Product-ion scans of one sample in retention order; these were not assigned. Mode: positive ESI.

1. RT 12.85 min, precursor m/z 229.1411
(229.1418,100)
(163.9673,24)
(142.9929,17)
(163.1069,14)
(95.0872,12)
(170.1243,11)
(186.9763,10)
(190.1215,9)
(118.9679,7)

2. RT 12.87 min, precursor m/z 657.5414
(657.5436,100)
(655.5292,72)
(655.4468,3)
(573.5238,2)
(654.4998,2)

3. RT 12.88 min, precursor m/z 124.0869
(124.0868,100)
(83.0575,1)

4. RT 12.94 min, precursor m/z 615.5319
(615.5317,100)
(613.5173,22)
(223.1333,11)
(612.5903,11)
(612.4965,8)
(473.3940,8)
(282.2808,6)
(109.0975,5)
(595.5837,5)
(474.4006,4)
(613.5933,4)
(474.4642,3)
(231.8526,3)
(217.1225,3)
(312.3012,3)
(96.0876,3)
(493.4461,3)
(503.4664,2)
(613.7055,2)
(401.3566,2)
(89.0568,2)
(574.5298,2)

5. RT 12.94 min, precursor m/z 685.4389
(685.4350,100)
(683.5613,33)
(615.5005,16)
(682.5466,15)
(681.5479,10)
(683.4756,9)
(184.0773,6)
(683.4319,6)
(101.0724,6)
(682.6060,4)
(161.1372,4)
(556.3845,4)
(169.0454,4)
(353.3889,4)
(682.4110,3)
(616.7939,3)
(187.0088,3)
(203.1422,3)
(309.2722,3)
(194.9980,3)
(311.2894,3)
(471.3864,3)

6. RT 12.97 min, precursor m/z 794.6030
(184.0741,100)
(794.6042,36)
(792.5869,4)
(791.5524,3)
(791.6061,3)
(792.5475,3)
(653.5502,3)
(735.4996,3)
(185.0798,3)
(124.9996,3)
(790.5690,2)
(734.5163,2)
(654.5494,2)
(146.9804,2)

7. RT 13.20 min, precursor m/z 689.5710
(689.5659,100)
(687.5533,20)
(686.4472,7)
(686.5808,7)
(184.0738,6)
(489.4299,6)
(547.4301,5)
(254.2827,3)
(686.5168,3)
(223.1288,3)
(309.1848,2)
(173.1163,2)
(547.4644,2)
(176.1507,2)
(685.4406,2)
(337.1651,2)
(687.4489,2)
(121.0995,2)
(186.0564,2)
(205.0257,2)
(463.2950,2)
(479.3436,2)

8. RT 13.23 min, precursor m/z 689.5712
(689.5723,100)
(686.4427,10)
(687.5572,9)
(686.5502,7)
(687.5200,7)
(184.0723,6)
(687.0482,3)
(489.4346,3)
(293.6873,3)
(685.5469,3)
(687.4376,3)
(424.2798,3)
(97.0893,3)
(576.5438,2)
(166.0529,2)
(643.4352,2)
(329.2101,2)
(235.2111,2)
(462.3002,2)
(541.4524,2)
(165.0128,2)
(236.1575,2)

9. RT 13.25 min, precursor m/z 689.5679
(689.5714,100)
(687.5524,13)
(184.0755,7)
(547.4368,5)
(549.4861,3)
(687.4343,3)
(686.5463,3)
(214.1613,2)
(414.3112,2)
(353.2100,2)
(686.6108,2)
(443.3550,2)
(489.4532,2)
(585.4188,2)
(631.4832,2)
(673.6127,2)
(419.1863,2)
(616.5309,2)
(101.0717,2)
(270.2331,2)
(323.1732,2)
(543.4864,2)

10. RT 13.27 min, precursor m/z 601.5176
(601.5177,100)
(83.0836,13)
(598.5228,9)
(599.4825,9)
(151.1375,7)
(311.8189,7)
(565.1819,7)
(298.2770,7)
(295.2457,6)
(265.2324,6)
(366.2710,6)
(368.2864,5)
(111.0794,5)
(137.1339,5)
(180.1751,5)
(189.1647,5)
(245.2292,5)
(599.6685,5)
(174.1421,5)
(182.1869,5)
(109.0992,4)
(263.2251,4)

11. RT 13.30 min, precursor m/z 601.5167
(601.5161,100)
(123.1210,10)
(597.5337,9)
(121.0984,9)
(599.5038,8)
(598.5118,8)
(598.5850,7)
(83.0836,7)
(534.4182,6)
(321.2804,6)
(81.0621,5)
(311.3080,5)
(288.2567,5)
(364.2435,5)
(518.0551,5)
(555.5532,5)
(157.0700,4)
(599.3293,4)
(263.2420,4)
(423.3129,4)
(541.4879,4)
(135.1153,4)

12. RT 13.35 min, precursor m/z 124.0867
(124.0863,100)
(123.0921,15)
(124.0381,8)
(123.9663,3)
(124.0020,2)

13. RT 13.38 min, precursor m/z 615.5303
(615.5330,100)
(613.5161,38)
(612.5175,12)
(573.5089,8)
(223.1246,7)
(309.2653,5)
(121.1048,5)
(601.5095,5)
(613.3419,5)
(165.9418,4)
(191.1465,4)
(263.1630,4)
(362.3132,4)
(364.3289,4)
(602.9883,4)
(159.1145,4)
(463.4073,4)
(363.3497,4)
(126.0583,4)
(305.2786,4)
(179.1817,3)
(224.1340,3)

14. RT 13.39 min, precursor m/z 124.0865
(124.0871,100)
(80.0480,1)

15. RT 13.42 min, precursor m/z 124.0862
(124.0857,100)
(123.0902,14)
(124.0379,13)
(123.9673,4)
(123.9501,1)
(124.1151,1)

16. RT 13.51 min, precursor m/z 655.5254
(655.5243,100)
(653.5115,23)
(619.5754,6)
(309.2681,5)
(618.5596,5)
(223.1401,4)
(247.8290,4)
(617.5406,4)
(571.5047,4)
(573.5281,4)
(95.0680,4)
(123.1201,4)
(473.3972,4)
(629.5087,4)
(635.5527,4)
(574.5349,3)
(89.0579,3)
(295.2490,3)
(615.3986,3)
(652.4748,3)
(173.1180,3)
(207.1232,3)

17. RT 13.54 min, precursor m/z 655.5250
(655.5222,100)
(653.5154,30)
(619.5685,9)
(617.5508,5)
(573.5205,5)
(574.5229,5)
(483.0163,4)
(555.4791,4)
(589.5557,4)
(326.1899,4)
(309.2729,4)
(585.3011,4)
(131.0865,4)
(638.5477,4)
(381.3742,4)
(149.1317,3)
(203.1061,3)
(307.2588,3)
(331.3131,3)
(275.1627,3)
(611.4370,3)
(321.2747,3)

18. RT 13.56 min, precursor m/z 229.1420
(229.1439,100)
(145.9539,14)
(163.0810,9)
(185.9945,8)
(150.0716,8)
(165.9685,7)
(143.9789,6)
(141.9800,6)
(148.0875,5)
(126.9647,4)
(163.9619,4)

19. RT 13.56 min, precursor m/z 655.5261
(655.5266,100)
(653.5096,14)
(589.5251,4)
(587.4979,4)
(571.5080,4)
(211.1597,4)
(636.5677,3)
(612.4682,3)
(580.4993,3)
(627.7377,3)
(307.2370,3)
(109.1012,3)
(353.3880,3)
(346.2465,3)
(603.5673,3)
(634.0507,3)
(615.1092,2)
(232.2177,2)
(265.2313,2)
(124.1220,2)
(187.9963,2)
(349.2735,2)

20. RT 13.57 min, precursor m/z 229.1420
(229.1430,100)
(145.9587,37)
(149.0769,30)
(186.9853,16)
(213.1083,13)
(129.9680,10)
(142.9894,10)
(163.9601,10)
(189.0990,10)
(188.9552,9)
(190.1090,9)
(133.9727,9)
(150.0759,9)

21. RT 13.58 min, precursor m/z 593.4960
(593.4921,100)
(590.4869,8)
(313.2785,7)
(352.2549,7)
(591.4685,7)
(590.5566,6)
(310.3080,6)
(573.5237,6)
(589.5400,5)
(575.5765,5)
(590.4064,5)
(201.1599,4)
(311.2866,4)
(366.2696,4)
(572.4646,4)
(173.1300,4)
(124.0030,3)
(318.1484,3)
(311.3203,3)
(349.2570,3)
(309.3319,3)
(340.3382,3)

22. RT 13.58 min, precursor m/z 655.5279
(655.5312,100)
(653.5144,11)
(620.5704,5)
(652.5361,4)
(469.2523,4)
(619.5503,4)
(574.5166,4)
(573.5204,3)
(620.6327,3)
(436.3190,3)
(123.1115,3)
(461.3944,3)
(652.6096,3)
(249.2246,3)
(340.2556,3)
(396.2849,3)
(323.0056,3)
(572.4512,3)
(616.1849,3)
(619.5956,3)
(422.3354,2)
(453.3117,2)

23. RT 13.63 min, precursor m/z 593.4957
(593.4909,100)
(573.5261,11)
(590.4700,5)
(527.4806,4)
(327.3432,4)
(591.4838,4)
(348.2533,3)
(297.2336,2)
(97.1020,2)
(575.5303,2)
(265.2494,2)
(368.2697,2)
(574.5405,2)
(590.5601,2)
(366.2706,2)
(366.1618,2)
(253.2066,2)
(245.2280,2)
(263.2346,2)
(151.1433,2)
(323.3147,2)
(591.3987,2)

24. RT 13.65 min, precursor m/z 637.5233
(637.5172,100)
(330.2533,28)
(634.4462,22)
(635.5092,22)
(573.5245,8)
(635.4214,7)
(634.5201,6)
(574.5191,6)
(121.1041,4)
(622.5505,4)
(216.1816,4)
(331.2599,4)
(151.1151,3)
(573.4866,3)
(109.1034,3)
(347.2763,3)
(221.1498,3)
(97.0661,3)
(309.0812,3)
(547.4453,3)
(359.1948,3)
(393.1901,3)

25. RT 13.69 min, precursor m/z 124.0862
(124.0869,100)
(107.0612,2)
(83.0575,2)

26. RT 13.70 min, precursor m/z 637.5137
(637.5154,100)
(330.2526,46)
(635.4981,28)
(634.4405,24)
(635.4293,11)
(331.2557,8)
(573.5139,7)
(330.2091,6)
(287.2115,5)
(442.3853,4)
(547.4990,4)
(503.4681,3)
(111.1152,3)
(126.1361,3)
(234.0288,3)
(345.1843,3)
(179.0913,3)
(558.6295,3)
(97.0997,2)
(377.3180,2)
(622.7491,2)
(175.1429,2)

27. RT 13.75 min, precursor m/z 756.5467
(184.0735,100)
(756.5447,25)
(573.4808,6)
(697.4755,6)
(146.9798,5)
(124.9984,4)
(185.0780,3)
(698.4764,2)
(551.4997,2)
(711.3848,2)

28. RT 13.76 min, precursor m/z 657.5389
(657.5403,100)
(655.5247,40)
(654.5056,8)
(282.2718,6)
(638.6044,5)
(655.4556,4)
(612.1499,4)
(347.2587,4)
(655.4140,3)
(283.2719,3)
(639.5970,3)
(252.2672,3)
(654.3252,3)
(147.1141,2)
(264.2712,2)
(624.2866,2)
(554.3592,2)
(613.7682,2)
(231.2028,2)
(265.2784,2)
(573.5192,2)
(574.7974,2)

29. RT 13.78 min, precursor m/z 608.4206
(608.4196,100)
(149.1362,8)
(605.5029,6)
(605.4504,6)
(606.6334,6)
(82.0094,5)
(324.2675,5)
(324.3223,5)
(605.3453,5)
(460.2397,4)
(591.5100,4)
(197.8895,4)
(291.3036,4)
(310.3165,4)
(407.2845,4)
(521.5065,4)
(121.1001,4)
(167.0629,4)
(566.5233,4)
(606.5130,4)
(559.5041,3)
(567.5450,3)

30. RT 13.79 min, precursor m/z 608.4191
(608.4231,100)
(605.3733,6)
(205.0810,5)
(419.2611,4)
(604.4104,4)
(605.4680,4)
(550.5081,4)
(546.5065,3)
(304.2415,3)
(347.3221,3)
(543.2720,3)
(605.5347,3)
(281.9063,3)
(330.2537,3)
(429.3572,3)
(605.2968,3)
(186.2247,3)
(193.0812,3)
(327.3358,3)
(515.4944,3)
(227.0629,2)
(606.4657,2)

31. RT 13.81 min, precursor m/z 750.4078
(709.3822,100)
(710.3790,37)
(711.3777,37)
(712.3787,16)
(693.3488,9)
(695.3544,6)
(713.3916,5)
(219.0962,4)
(750.4188,4)
(132.1025,4)
(694.3563,4)
(696.3471,4)
(157.1075,3)
(748.5829,3)
(361.2858,3)
(146.9801,3)
(747.5181,3)
(683.5097,3)
(613.5480,3)
(697.4711,3)
(331.1444,2)
(164.0094,2)

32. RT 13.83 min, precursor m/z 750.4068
(709.3789,100)
(710.3835,44)
(711.3776,42)
(712.3805,12)
(693.3444,8)
(132.1024,6)
(333.0716,5)
(695.3454,5)
(747.5048,5)
(713.3924,4)
(696.3436,4)
(694.3534,4)
(654.3174,2)
(387.2114,2)
(175.1136,2)
(653.3323,2)
(747.5852,2)
(335.0707,2)
(707.4930,2)
(632.4265,2)
(164.0096,2)
(631.4191,2)

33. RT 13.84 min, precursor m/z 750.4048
(709.3797,100)
(710.3832,44)
(711.3776,36)
(712.3821,17)
(693.3513,8)
(694.3546,5)
(747.5156,5)
(695.3457,4)
(132.1037,4)
(184.0746,2)
(653.3220,2)
(709.2917,2)
(713.3625,2)
(750.4128,2)

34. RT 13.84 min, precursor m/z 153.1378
(153.1380,100)
(135.0836,9)

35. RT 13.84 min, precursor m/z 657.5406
(657.5403,100)
(655.5224,32)
(638.6075,11)
(270.2730,5)
(639.5645,5)
(282.2983,4)
(149.1362,4)
(282.2717,4)
(639.6125,4)
(151.0718,4)
(654.4990,4)
(247.2370,4)
(654.4589,4)
(265.2633,4)
(231.2108,3)
(643.6223,3)
(211.2012,3)
(621.5949,3)
(111.9891,3)
(587.4318,3)
(654.0016,3)
(554.4101,3)

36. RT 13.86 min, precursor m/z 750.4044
(709.3774,100)
(710.3825,50)
(711.3773,40)
(712.3818,16)
(693.3482,8)
(132.1008,3)
(695.3564,3)
(750.4016,3)
(713.3774,3)
(387.2081,3)
(710.2893,2)
(653.3069,2)

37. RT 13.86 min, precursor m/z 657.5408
(657.5428,100)
(655.5264,32)
(638.6063,8)
(264.2663,7)
(640.6068,5)
(620.5957,4)
(300.2935,4)
(270.2865,4)
(531.3745,4)
(654.5071,3)
(655.6194,3)
(265.2495,3)
(282.2800,3)
(639.6255,3)
(283.3020,3)
(218.1984,2)
(94.0688,2)
(81.0682,2)
(194.1611,2)
(295.1643,2)
(348.2951,2)
(356.3673,2)

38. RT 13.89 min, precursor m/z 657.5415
(657.5405,100)
(655.5228,25)
(282.2844,11)
(638.6050,11)
(264.2729,7)
(639.6097,6)
(629.5784,4)
(639.6443,4)
(615.4961,4)
(223.9954,4)
(349.2784,4)
(353.2480,3)
(573.5203,3)
(654.5575,3)
(95.0866,3)
(561.4965,3)
(180.1407,3)
(355.1729,3)
(572.2977,3)
(237.1439,3)
(456.3971,3)
(301.2892,3)

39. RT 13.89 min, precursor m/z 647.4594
(647.4537,100)
(645.5461,22)
(347.1775,13)
(529.4684,8)
(644.5095,7)
(109.1015,7)
(292.1190,6)
(463.1737,6)
(240.2351,5)
(368.2070,5)
(285.2434,5)
(441.3071,5)
(644.3721,5)
(645.4683,5)
(165.0970,5)
(189.1677,5)
(442.2535,5)
(235.2379,5)
(319.3200,5)
(83.0807,5)
(175.1351,5)
(259.0894,5)

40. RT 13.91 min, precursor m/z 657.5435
(657.5436,100)
(655.5175,34)
(639.6045,20)
(282.2785,10)
(638.6194,6)
(248.1850,5)
(338.2562,5)
(654.5928,5)
(264.2427,5)
(355.2705,5)
(601.2068,5)
(638.6497,5)
(655.9507,5)
(300.2647,5)
(655.3522,5)
(189.1671,4)
(371.2791,4)
(265.2726,4)
(247.2024,4)
(291.2309,4)
(498.3752,4)
(509.2912,4)

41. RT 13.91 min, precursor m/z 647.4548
(647.4578,100)
(645.5485,14)
(291.1143,11)
(235.0562,10)
(193.1749,7)
(645.3511,6)
(269.1914,5)
(333.3369,5)
(183.0341,5)
(347.1727,5)
(101.0699,5)
(575.4293,5)
(199.0241,5)
(429.3665,5)
(272.9454,5)
(618.4646,4)
(633.6277,4)
(157.0811,4)
(92.9461,4)
(264.2647,4)
(616.8717,4)
(645.4315,4)

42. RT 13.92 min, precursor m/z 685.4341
(685.4332,100)
(683.5475,13)
(664.6308,9)
(682.6255,9)
(683.5974,7)
(282.2792,4)
(682.5475,4)
(683.2324,2)
(683.4760,2)
(382.3695,2)
(90.0520,2)
(681.6249,2)
(264.2714,2)
(252.2610,1)
(665.6344,1)
(666.6275,1)
(681.5514,1)
(646.6055,1)
(283.2815,1)
(377.2618,1)
(249.2556,1)
(608.3757,1)

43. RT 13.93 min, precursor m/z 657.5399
(657.5405,100)
(655.5298,36)
(638.6049,15)
(282.2845,12)
(247.2507,5)
(655.4649,4)
(639.5940,4)
(300.2925,4)
(270.2789,4)
(636.6184,4)
(401.3959,4)
(586.5225,3)
(264.2701,3)
(495.2847,3)
(359.2939,3)
(641.2173,3)
(653.4922,3)
(154.0948,3)
(568.8870,3)
(592.6046,3)
(365.3205,3)
(427.3599,3)

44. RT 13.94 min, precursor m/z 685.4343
(685.4344,100)
(682.6320,13)
(683.6354,10)
(683.5538,8)
(300.2939,4)
(665.6254,4)
(664.6246,3)
(264.2703,3)
(682.5430,2)
(282.2779,2)
(683.4750,2)
(217.0360,1)
(666.6270,1)
(265.0929,1)
(323.1742,1)
(647.6343,1)
(437.2798,1)
(671.6918,1)
(318.2823,1)
(137.1298,1)
(388.3597,1)
(667.5711,1)

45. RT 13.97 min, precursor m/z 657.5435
(657.5385,100)
(655.5179,31)
(654.4939,11)
(638.6080,10)
(264.2663,8)
(639.6052,4)
(582.5741,4)
(123.0398,4)
(300.2871,4)
(383.1315,4)
(589.4485,4)
(127.0101,4)
(265.2528,4)
(348.2589,3)
(349.2686,3)
(655.9323,3)
(401.3369,3)
(247.0569,3)
(251.1752,3)
(559.1945,3)
(282.2302,3)
(138.1393,3)

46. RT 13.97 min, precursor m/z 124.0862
(124.0863,100)
(83.0578,5)
(120.1232,3)

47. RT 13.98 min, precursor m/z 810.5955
(184.0727,100)
(810.6009,36)
(185.0759,6)
(808.5821,5)
(627.5336,5)
(638.5200,3)
(625.5060,3)
(146.9827,3)
(750.5061,3)
(749.4998,3)
(86.0962,3)
(124.9992,2)

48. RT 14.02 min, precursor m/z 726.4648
(685.4335,100)
(686.4362,41)
(687.4423,10)
(724.5199,5)
(688.4371,3)
(685.2938,2)
(722.5898,2)
(723.5528,2)

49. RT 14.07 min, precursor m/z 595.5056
(595.5040,100)
(593.4971,21)
(264.2668,16)
(576.5647,13)
(310.3129,11)
(577.5760,9)
(95.0874,7)
(576.5240,7)
(96.0888,7)
(266.2768,7)
(490.2501,7)
(575.5200,7)
(264.1951,6)
(578.5589,6)
(593.4199,6)
(559.3790,6)
(593.5491,6)
(267.2592,6)
(147.1157,5)
(264.2326,5)
(586.7829,5)
(282.3154,5)

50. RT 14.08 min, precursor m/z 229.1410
(229.1406,100)
(145.9582,12)
(181.9842,10)
(163.9640,9)
(186.9767,9)
(180.8997,5)
(141.9848,4)

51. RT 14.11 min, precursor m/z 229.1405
(229.1413,100)
(145.9577,14)
(186.9795,12)
(189.1151,11)
(130.9715,7)
(161.1015,7)
(118.9677,6)
(141.9889,6)
(149.0733,6)
(151.0882,6)
(163.9107,6)
(164.9679,5)
(181.9699,5)
(93.9617,4)
(163.9648,3)

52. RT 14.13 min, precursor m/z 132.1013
(132.1010,100)
(86.0943,80)
(88.0041,7)
(86.0701,5)
(121.9655,3)

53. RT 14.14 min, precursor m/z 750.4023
(709.3760,100)
(710.3828,34)
(711.3770,33)
(712.3771,20)
(694.3518,6)
(132.1008,5)
(748.6028,5)
(693.3429,4)
(713.3814,3)
(695.3470,3)
(747.5698,2)
(747.5170,2)
(696.3514,2)
(184.0682,2)
(746.5651,2)

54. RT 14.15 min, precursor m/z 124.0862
(124.0866,100)
(83.0584,3)

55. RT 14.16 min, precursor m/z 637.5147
(637.5155,100)
(330.2549,14)
(635.4995,5)
(331.2534,4)
(635.4462,3)
(634.4417,3)
(634.4883,1)
(273.1761,1)
(295.2070,1)
(634.3849,1)
(634.5636,1)
(163.1118,1)
(569.3430,1)
(137.0568,1)
(101.0675,1)
(125.9050,1)
(95.0844,1)
(365.2030,1)
(433.3590,1)
(525.3491,1)
(509.3192,1)
(589.5164,1)

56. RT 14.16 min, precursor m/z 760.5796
(184.0731,100)
(760.5826,37)
(185.0781,6)
(757.5539,6)
(124.9996,3)
(186.0773,3)
(697.4694,2)
(756.5464,2)

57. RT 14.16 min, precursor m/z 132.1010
(132.1012,100)
(86.0941,57)
(121.9660,18)
(115.9587,6)

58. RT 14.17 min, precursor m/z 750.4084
(709.3770,100)
(710.3821,47)
(711.3736,37)
(712.3749,16)
(132.1015,8)
(694.3478,7)
(693.3484,7)
(746.5097,6)
(750.3994,5)
(747.5946,5)
(748.5174,5)
(695.3436,5)
(679.5394,4)
(713.4017,4)
(471.1440,3)
(697.4500,3)
(747.5104,3)
(696.3334,3)
(719.7573,3)
(747.6338,2)
(299.0208,2)
(653.3124,2)

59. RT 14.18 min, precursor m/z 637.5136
(637.5145,100)
(330.2516,11)
(635.5018,6)
(331.2566,5)
(634.4385,4)
(635.4392,2)
(266.2825,1)
(111.0426,1)
(635.3503,1)
(307.2623,1)
(595.4667,1)
(200.1530,1)
(473.3093,1)
(571.5063,1)
(126.8713,1)
(553.4825,1)
(252.2137,1)
(635.1420,1)
(84.0844,1)
(623.7783,1)
(358.0348,1)
(633.2270,1)

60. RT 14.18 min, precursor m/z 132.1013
(132.1011,100)
(86.0946,52)
(121.9643,32)
(97.0083,11)
(87.0995,9)
(128.9531,7)
(123.9592,4)

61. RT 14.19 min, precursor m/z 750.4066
(709.3774,100)
(710.3807,43)
(711.3787,28)
(712.3777,18)
(693.3469,9)
(747.5941,8)
(132.1039,7)
(747.4962,7)
(679.5624,6)
(750.4081,5)
(487.1717,5)
(637.2739,5)
(710.2876,4)
(164.0067,4)
(711.2789,4)
(713.3865,4)
(747.1560,4)
(211.1726,4)
(708.4874,4)
(704.1125,3)
(362.2851,3)
(697.4349,3)

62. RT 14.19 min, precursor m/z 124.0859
(124.0861,100)
(107.0565,2)

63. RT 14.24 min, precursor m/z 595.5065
(595.5063,100)
(264.2701,46)
(576.5670,26)
(252.2650,17)
(265.2765,16)
(577.5683,14)
(558.5705,14)
(283.2835,7)
(575.5318,7)
(593.5011,7)
(175.1517,6)
(265.2498,6)
(275.2699,6)
(282.2711,6)
(578.5197,6)
(186.1512,6)
(263.2367,6)
(211.2065,5)
(81.0662,5)
(201.1510,5)
(137.0957,5)
(380.0753,5)

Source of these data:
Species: Mus musculus
Mass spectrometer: maXis
Method: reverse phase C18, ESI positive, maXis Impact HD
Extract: ethanol-water (9:1)
Health: obese no IgA
Material: feces
Genotype: Iga knockout
Treatment: high-fat diet
Time: 6 months
Strain: C57Bl/6
Antibiotics: none
Dataset: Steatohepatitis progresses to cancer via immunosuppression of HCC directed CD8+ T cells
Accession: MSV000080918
